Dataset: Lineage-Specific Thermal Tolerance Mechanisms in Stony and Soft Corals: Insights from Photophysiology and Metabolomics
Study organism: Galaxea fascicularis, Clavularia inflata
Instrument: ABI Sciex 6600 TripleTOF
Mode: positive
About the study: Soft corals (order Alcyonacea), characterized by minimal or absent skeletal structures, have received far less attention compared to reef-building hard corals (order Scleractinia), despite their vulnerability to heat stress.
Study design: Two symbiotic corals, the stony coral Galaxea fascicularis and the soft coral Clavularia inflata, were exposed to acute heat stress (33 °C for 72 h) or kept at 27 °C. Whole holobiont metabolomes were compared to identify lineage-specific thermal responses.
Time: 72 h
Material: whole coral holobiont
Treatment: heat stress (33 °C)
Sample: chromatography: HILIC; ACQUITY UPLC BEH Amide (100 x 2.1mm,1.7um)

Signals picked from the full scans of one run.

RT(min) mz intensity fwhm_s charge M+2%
1.00 590.427 1.3e7 5 1 8
1.01 321.243 2.1e7 9 - -
1.04 339.253 2.0e7 7 1 -
1.04 438.358 1.5e7 3 1 -
1.14 407.292 1.1e8 9 1 3
1.14 330.337 6.4e7 8 1 2
1.15 393.276 2.0e7 9 1 4
1.16 98.984 2.1e7 9 - -
1.16 424.319 2.0e7 8 1 4
1.17 379.261 2.0e7 9 1 5
1.19 302.305 6.0e7 8 1 2
1.23 872.603 1.3e8 25 - -
1.23 874.610 2.7e7 26 - -
1.26 99.055 1.6e7 36 1 -
1.27 274.274 7.2e8 8 1 2
1.29 565.245 1.7e7 7 1 9
1.30 318.300 1.4e8 7 1 2
1.30 138.055 2.5e7 17 1 -
1.30 83.060 2.4e7 98 1 -
1.30 362.326 2.2e7 8 1 -
1.30 386.399 1.8e7 8 1 -
1.30 124.087 1.5e7 78 - -
1.30 97.076 1.4e7 13 - -
1.32 186.076 2.1e7 19 - -
1.32 126.055 1.6e7 19 1 -
1.33 372.383 3.2e8 7 1 3
1.33 873.606 8.1e7 25 - -
1.33 204.087 7.0e7 18 1 -
1.35 358.368 1.7e8 7 1 3
1.35 548.416 1.6e7 13 1 7
1.35 570.398 1.6e7 14 1 9
1.36 84.045 1.6e7 19 - -
1.37 344.352 2.6e8 7 1 3
1.37 246.243 3.3e7 8 1 -
1.41 99.055 1.9e7 11 - -
1.44 188.092 1.3e7 7 1 -
1.45 572.504 2.2e7 7 1 9
1.45 734.557 1.9e7 7 1 15
1.48 377.305 1.4e7 6 1 -
1.48 395.316 1.4e7 7 1 -
1.49 782.606 6.4e7 39 1 13
1.51 99.055 1.6e7 5 - -
1.55 218.211 2.9e7 5 1 -
1.57 99.055 1.8e7 3 - -
1.58 97.076 1.3e7 5 - -
1.59 110.071 1.4e7 61 - -
1.66 99.055 1.7e7 7 - -
1.68 770.597 1.3e7 36 1 -
1.71 367.284 3.1e7 6 1 4
1.71 349.274 1.7e7 7 1 -
1.71 99.055 1.6e7 3 - -
1.75 546.400 2.9e7 7 1 -
1.76 99.055 1.6e7 3 1 -
1.76 84.044 1.4e7 11 - -
1.79 800.603 5.5e8 29 1 16
1.79 89.068 1.3e7 27 - -
1.80 99.055 1.7e7 3 - -
1.81 88.956 2.5e7 28 - -
1.88 786.599 1.6e7 15 1 -
1.88 313.274 1.6e7 7 1 -
1.89 349.237 1.5e8 7 1 -
1.89 257.190 4.9e7 7 1 2
1.89 528.317 3.9e7 7 1 -
1.89 533.272 3.4e7 6 1 -
1.89 758.569 3.2e7 16 1 -
1.89 760.584 2.4e7 21 1 -
1.89 239.179 1.7e7 7 1 -
1.89 215.179 1.6e7 7 1 -
1.89 535.288 1.5e7 7 1 -
1.90 351.253 8.4e7 7 1 2
1.90 766.619 2.7e7 7 1 -
1.90 259.206 2.4e7 7 1 -
1.90 530.333 1.6e7 6 1 -
1.91 188.092 1.1e8 7 1 1
1.91 170.081 7.0e7 7 1 -
1.92 118.123 2.0e8 3 1 -
1.93 385.164 2.1e7 5 1 -
1.94 100.112 2.3e7 4 - -
1.94 812.616 1.6e7 20 - -
1.95 598.429 2.6e7 9 1 7
1.96 576.447 2.4e7 7 1 -
1.98 198.079 1.6e9 9 1 4
1.98 100.112 2.6e7 5 1 -
1.98 614.206 2.6e7 9 1 19
1.98 119.126 2.5e7 5 - -
1.98 609.250 1.5e7 6 1 12
1.99 118.123 3.9e8 6 1 -
1.99 315.195 1.8e8 6 1 4
1.99 220.061 6.4e7 9 1 5
1.99 236.035 2.4e7 9 1 10
1.99 417.133 2.1e7 9 1 10
1.99 401.159 1.6e7 7 1 -
2.02 154.053 1.7e7 7 - -
2.02 710.557 1.7e7 5 1 10
2.03 204.087 1.8e8 10 1 1
2.03 570.398 7.2e7 6 1 7
2.03 138.055 6.3e7 10 1 -
2.03 548.416 5.8e7 5 1 8
2.03 186.076 5.0e7 10 1 -
2.03 84.044 4.3e7 10 1 -
2.03 126.055 4.0e7 10 1 -
2.03 144.066 1.7e7 10 1 -
2.03 168.065 1.5e7 9 1 -
2.10 828.611 2.0e7 16 1 16
2.12 361.245 8.6e7 12 1 3
2.12 136.087 2.2e7 28 1 -
2.12 99.055 1.7e7 6 - -
2.15 704.582 3.9e7 12 1 -
2.17 224.164 1.4e7 15 1 -
2.20 692.582 2.0e7 13 1 -
2.20 833.572 1.4e7 3 1 21
2.23 702.567 2.1e7 14 1 -
2.24 678.566 2.9e7 11 1 -
2.24 664.552 2.1e7 10 1 -
2.26 682.598 5.5e7 9 - -
2.26 726.567 1.6e7 7 1 -
2.28 650.536 2.4e7 9 1 -
2.30 878.568 5.4e7 3 1 18
2.30 636.521 1.6e7 8 1 -
2.32 872.603 7.4e8 3 1 20
2.32 96.956 3.4e7 3 - -
2.32 910.712 2.0e7 5 1 22
2.32 97.068 2.0e7 3 - -
2.32 698.535 1.4e7 7 1 -
2.33 88.514 2.4e7 2 - -
2.34 627.539 3.6e7 9 1 4
2.34 846.585 2.8e7 3 1 26
2.34 810.638 1.9e7 4 1 -
2.35 796.621 9.6e8 4 1 15
2.35 794.605 7.5e7 4 1 -
2.35 184.073 5.3e7 7 1 -
2.35 88.514 4.4e7 3 - -
2.35 818.603 3.9e7 5 1 18
2.35 88.625 2.2e7 4 - -
2.36 782.606 2.4e8 4 1 14
2.36 88.956 4.2e7 3 - -
2.36 820.571 3.5e7 3 1 -
2.36 752.557 2.0e7 6 1 22
2.36 828.637 1.9e7 3 - -
2.36 824.602 1.9e7 3 1 -
2.36 806.567 1.7e7 4 1 -
2.37 768.589 3.3e8 5 1 15
2.37 89.067 3.9e7 3 - -
2.37 822.584 1.9e7 5 1 -
2.37 790.572 1.6e7 4 1 -
2.37 85.399 1.5e7 4 - -
2.37 780.590 1.4e7 6 1 -
2.38 800.603 2.1e9 4 1 16
2.38 88.956 9.2e7 3 - -
2.38 766.574 3.0e7 5 1 -
2.38 89.179 1.3e7 3 - -
2.41 776.603 2.5e7 3 1 -
2.42 772.572 4.7e7 3 1 -
2.42 774.587 3.5e7 3 1 -
2.42 810.598 3.1e7 5 1 -
2.42 784.580 1.5e7 8 1 -
2.42 286.310 1.5e7 3 - -
2.43 786.599 3.7e7 5 1 -
2.44 758.569 8.1e7 5 1 -
2.44 760.584 7.3e7 5 1 11
2.44 302.305 1.5e7 5 - -
2.45 832.593 1.9e7 5 1 39
2.47 812.616 6.6e7 3 1 12
2.47 732.614 3.4e7 7 1 21
2.47 758.629 1.8e7 6 1 -
2.47 258.279 1.5e7 3 - -
2.47 760.644 1.4e7 7 1 15
2.48 842.589 3.2e7 4 1 -
2.49 274.274 1.9e8 3 1 -
2.49 704.582 1.1e8 5 1 -
2.49 730.598 3.0e7 8 1 -
2.49 252.109 1.6e7 5 1 -
2.50 776.582 3.0e7 5 1 -
2.50 728.581 1.7e7 8 1 -
2.50 778.596 1.3e7 5 1 -
2.52 692.582 6.0e7 6 1 -
2.52 828.612 5.4e7 6 1 13
2.52 286.310 2.6e7 3 - -
2.52 718.597 1.9e7 7 1 -
2.52 268.300 1.7e7 3 1 -
2.53 702.567 5.9e7 7 1 -
2.53 716.582 3.5e7 7 1 -
2.53 690.566 2.5e7 6 1 -
2.54 230.248 7.2e7 3 1 -
2.54 694.597 5.4e7 6 1 -
2.54 700.550 2.0e7 8 1 -
2.55 664.552 6.4e7 5 1 -
2.55 710.629 2.9e7 9 1 12
2.55 714.566 2.0e7 6 1 -
2.55 826.595 1.8e7 5 1 -
2.56 666.567 1.1e8 7 1 -
2.56 678.566 8.3e7 6 1 -
2.56 680.582 8.1e7 7 1 -
2.56 696.613 6.3e7 5 1 11
2.56 676.551 2.8e7 8 1 -
2.56 708.613 2.7e7 7 1 -
2.57 668.582 2.0e8 7 1 11
2.57 682.598 1.9e8 5 1 11
2.57 726.567 4.2e7 4 1 -
2.57 648.520 2.2e7 6 1 -
